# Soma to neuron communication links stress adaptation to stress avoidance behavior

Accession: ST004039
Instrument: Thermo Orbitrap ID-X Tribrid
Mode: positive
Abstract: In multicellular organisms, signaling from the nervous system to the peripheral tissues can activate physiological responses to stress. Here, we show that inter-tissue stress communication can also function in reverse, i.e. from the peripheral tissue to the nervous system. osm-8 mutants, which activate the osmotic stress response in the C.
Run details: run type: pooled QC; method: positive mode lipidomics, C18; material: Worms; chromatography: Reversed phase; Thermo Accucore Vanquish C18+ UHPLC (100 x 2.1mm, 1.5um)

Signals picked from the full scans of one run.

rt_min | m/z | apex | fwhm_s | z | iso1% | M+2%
17.23 | 686.5927 | 8.3e5 | 12 | 1 | 52 | -
17.23 | 1349.2145 | 7.7e5 | 6 | 1 | 95 | -
17.23 | 1270.1599 | 5.6e5 | 8 | 1 | 84 | 33
17.23 | 664.5874 | 4.5e5 | 9 | 1 | 33 | -
17.23 | 651.5558 | 3.7e5 | 9 | - | - | -
17.23 | 826.7493 | 3.6e5 | 6 | 1 | 57 | -
17.23 | 714.6239 | 3.4e5 | 11 | 1 | 53 | -
17.23 | 707.6182 | 2.5e5 | 6 | - | - | -
17.23 | 1394.2694 | 1.5e5 | 9 | 1 | 128 | -
17.23 | 482.2959 | 1.5e5 | 189 | - | - | -
17.26 | 676.5871 | 6.2e5 | 8 | 1 | 51 | -
17.26 | 476.2852 | 2.1e5 | 165 | - | - | -
17.28 | 819.6948 | 4.0e5 | 9 | 1 | 52 | -
17.28 | 669.5663 | 3.5e5 | 9 | - | - | -
17.28 | 824.6166 | 2.7e5 | 6 | - | - | -
17.28 | 691.5483 | 2.2e5 | 12 | 1 | 50 | -
17.31 | 846.7020 | 5.5e5 | 6 | 1 | 62 | -
17.31 | 698.6654 | 4.3e5 | 6 | - | - | -
17.31 | 823.6660 | 3.9e5 | 6 | - | - | -
17.31 | 678.6001 | 2.9e5 | 6 | - | - | -
17.31 | 666.5666 | 2.7e5 | 9 | 1 | 42 | -
17.31 | 462.2696 | 1.9e5 | 262 | - | - | -
17.31 | 726.6970 | 1.8e5 | 6 | - | - | -
17.33 | 784.7389 | 1.6e6 | 6 | 1 | 56 | 15
17.33 | 719.6159 | 1.6e6 | 6 | 1 | 46 | 15
17.33 | 798.7545 | 5.3e5 | 5 | 1 | 55 | -
17.33 | 525.5605 | 4.1e5 | 6 | 1 | 38 | -
17.33 | 1411.2870 | 3.5e5 | 9 | - | - | -
17.33 | 770.7230 | 2.7e5 | 8 | - | - | -
17.33 | 756.7079 | 2.0e5 | 8 | - | - | -
17.33 | 700.6818 | 1.8e5 | 5 | - | - | -
17.36 | 753.6712 | 6.9e5 | 6 | 1 | 31 | -
17.36 | 770.6055 | 4.1e5 | 8 | 1 | 53 | -
17.36 | 834.7104 | 3.1e5 | 12 | 1 | 33 | -
17.38 | 796.6653 | 1.3e6 | 6 | 1 | 62 | 15
17.38 | 836.6581 | 1.0e6 | 9 | 1 | 55 | 19
17.38 | 859.7342 | 8.9e5 | 8 | 1 | 52 | 15
17.38 | 892.6787 | 1.5e5 | 6 | - | - | -
17.38 | 693.5858 | 1.4e5 | 5 | - | - | -
17.41 | 770.6288 | 9.7e5 | 6 | 1 | 53 | -
